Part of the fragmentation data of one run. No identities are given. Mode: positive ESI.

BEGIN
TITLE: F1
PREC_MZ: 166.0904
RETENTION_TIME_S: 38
m/e	Relative
77.042	137
91.055	226
93.071	65
95.050	84
96.052	89
102.051	76
103.056	999
104.061	136
105.050	110
120.083	972
END

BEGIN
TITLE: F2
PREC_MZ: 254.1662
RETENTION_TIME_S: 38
m/e	Relative
98.066	170
125.072	122
154.080	139
167.119	195
194.127	116
195.114	999
196.111	125
210.150	79
212.136	79
254.165	136
END

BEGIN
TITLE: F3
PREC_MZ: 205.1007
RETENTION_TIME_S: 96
m/e	Relative
91.057	264
115.055	546
117.061	385
118.066	689
130.068	233
142.065	208
143.073	602
144.082	531
146.059	999
170.060	447
END

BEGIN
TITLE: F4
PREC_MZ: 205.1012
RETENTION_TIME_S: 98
m/e	Relative
115.055	344
116.066	96
117.064	207
118.066	551
142.064	94
143.072	378
144.081	359
146.060	999
147.063	115
170.060	190
END

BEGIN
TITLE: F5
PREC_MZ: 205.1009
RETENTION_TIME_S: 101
m/e	Relative
115.057	367
117.063	277
118.067	596
132.082	277
142.066	218
143.074	999
144.082	719
146.060	855
147.066	280
170.063	295
END

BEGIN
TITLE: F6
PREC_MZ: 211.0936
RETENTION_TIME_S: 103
m/e	Relative
140.055	84
143.051	87
156.073	91
156.998	94
168.069	999
169.073	144
183.093	721
184.096	150
196.065	855
197.057	109
END

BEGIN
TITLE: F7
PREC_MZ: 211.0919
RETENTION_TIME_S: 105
m/e	Relative
83.063	47
110.073	270
162.134	56
168.068	999
169.075	217
182.085	179
183.091	626
184.091	93
196.064	551
197.072	108
END

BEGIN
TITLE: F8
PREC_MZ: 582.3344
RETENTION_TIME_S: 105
m/e	Relative
129.102	442
130.103	117
215.140	999
216.140	228
240.130	214
254.159	113
343.242	138
351.174	144
368.191	249
465.248	117
END

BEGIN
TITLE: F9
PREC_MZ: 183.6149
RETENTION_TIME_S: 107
m/e	Relative
83.059	124
93.048	387
110.073	999
111.076	89
136.078	51
162.110	97
END

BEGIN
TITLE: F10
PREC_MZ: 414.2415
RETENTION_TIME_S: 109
m/e	Relative
71.071	75
86.098	72
143.114	215
147.077	407
178.040	79
213.129	398
224.095	85
227.109	100
244.131	999
245.137	407
END

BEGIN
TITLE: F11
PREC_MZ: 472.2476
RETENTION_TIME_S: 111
m/e	Relative
180.113	490
181.099	999
183.115	283
208.112	567
209.094	784
227.105	392
229.128	240
338.154	263
355.164	450
454.229	452
END

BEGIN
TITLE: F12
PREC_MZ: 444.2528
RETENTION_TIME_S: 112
m/e	Relative
70.064	241
147.081	284
169.134	131
173.129	131
185.088	137
185.163	190
215.141	139
227.106	150
230.117	602
244.131	999
END

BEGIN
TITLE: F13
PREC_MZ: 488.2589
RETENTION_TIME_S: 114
m/e	Relative
147.081	153
171.085	244
182.047	528
217.132	458
229.156	800
244.129	999
245.127	538
261.126	156
341.184	586
342.186	214
END

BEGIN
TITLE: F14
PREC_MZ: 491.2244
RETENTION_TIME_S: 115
m/e	Relative
70.065	156
164.039	151
171.074	157
182.047	368
183.150	136
217.134	298
229.154	999
230.148	129
244.129	181
341.177	143
END

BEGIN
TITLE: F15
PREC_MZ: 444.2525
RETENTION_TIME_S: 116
m/e	Relative
70.069	162
110.075	102
130.050	152
147.075	364
173.129	338
227.106	170
230.112	264
231.098	160
244.131	999
245.128	132
END

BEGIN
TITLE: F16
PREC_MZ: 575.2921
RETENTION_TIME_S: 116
m/e	Relative
198.121	200
201.128	167
216.100	254
217.138	999
226.123	345
234.110	167
244.123	323
245.127	370
331.159	269
428.211	843
END

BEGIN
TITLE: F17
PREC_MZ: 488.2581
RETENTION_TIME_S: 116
m/e	Relative
84.046	193
171.077	363
182.042	444
217.134	307
229.155	999
244.130	634
245.131	500
246.044	165
263.063	167
341.178	631
END

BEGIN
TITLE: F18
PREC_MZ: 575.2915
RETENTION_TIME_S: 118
m/e	Relative
98.062	256
115.088	372
120.079	186
213.129	267
217.134	798
226.121	426
245.126	906
331.161	395
428.212	999
429.219	360
END

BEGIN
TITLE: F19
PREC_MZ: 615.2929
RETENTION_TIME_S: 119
m/e	Relative
129.102	99
150.058	92
181.098	83
209.095	88
222.124	120
240.134	146
247.111	999
248.112	141
351.168	147
369.173	163
END

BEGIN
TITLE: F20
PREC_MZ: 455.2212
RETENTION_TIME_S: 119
m/e	Relative
84.047	75
129.106	76
169.131	48
181.095	57
213.086	80
215.139	999
216.142	182
226.122	62
243.137	61
245.113	103
END

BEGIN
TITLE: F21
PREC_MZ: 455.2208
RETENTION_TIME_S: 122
m/e	Relative
86.099	81
169.136	122
181.096	107
195.074	262
213.093	179
215.138	999
216.141	205
227.120	79
245.121	140
366.157	94
END

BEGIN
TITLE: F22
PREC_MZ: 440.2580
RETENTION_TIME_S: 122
m/e	Relative
167.086	231
183.149	402
184.106	351
196.062	382
211.138	312
212.105	999
229.154	536
230.111	280
325.183	190
326.201	185
END

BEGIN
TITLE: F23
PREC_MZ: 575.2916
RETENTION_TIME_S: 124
m/e	Relative
120.080	212
217.133	776
226.117	159
227.109	147
230.116	299
231.115	200
244.137	152
245.128	470
331.162	437
428.211	999
END

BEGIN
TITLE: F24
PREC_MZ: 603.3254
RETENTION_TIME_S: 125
m/e	Relative
136.077	55
147.078	147
169.135	96
197.129	164
227.105	49
233.129	49
244.131	999
245.134	90
261.123	82
407.192	74
END

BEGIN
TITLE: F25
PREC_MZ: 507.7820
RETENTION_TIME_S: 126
m/e	Relative
217.117	999
218.121	258
235.112	176
237.117	193
266.125	311
314.172	603
328.689	303
345.168	250
363.178	410
474.208	513
END

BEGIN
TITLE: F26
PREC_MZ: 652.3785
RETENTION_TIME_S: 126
m/e	Relative
208.108	122
217.118	162
226.121	70
276.171	133
314.171	999
315.174	144
321.192	82
322.183	117
339.204	215
634.357	129
END

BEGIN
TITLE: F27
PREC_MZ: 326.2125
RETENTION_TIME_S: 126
m/e	Relative
116.071	834
180.115	390
181.099	294
183.149	791
185.161	372
208.109	426
213.121	326
215.142	358
229.154	999
276.167	791
END

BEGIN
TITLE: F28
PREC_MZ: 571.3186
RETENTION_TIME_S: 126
m/e	Relative
133.054	123
213.091	132
215.141	310
230.112	999
231.117	95
232.122	126
243.135	329
329.187	125
392.219	68
428.216	77
END

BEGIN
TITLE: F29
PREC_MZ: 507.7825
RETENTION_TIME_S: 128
m/e	Relative
110.075	173
155.093	154
217.118	999
266.127	313
314.173	299
345.169	241
346.152	198
363.179	224
473.225	135
474.210	322
END

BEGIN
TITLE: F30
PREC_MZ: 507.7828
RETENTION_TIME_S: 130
m/e	Relative
110.074	302
191.083	319
217.119	999
266.125	592
314.172	854
328.180	225
345.165	236
346.153	266
363.180	377
474.209	352
END

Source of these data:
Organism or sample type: Pseudomonas aeruginosa
Mass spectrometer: microTOF LC
Genotype: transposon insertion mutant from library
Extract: ethyl acetate/methanol
Strain: PA14
Dataset: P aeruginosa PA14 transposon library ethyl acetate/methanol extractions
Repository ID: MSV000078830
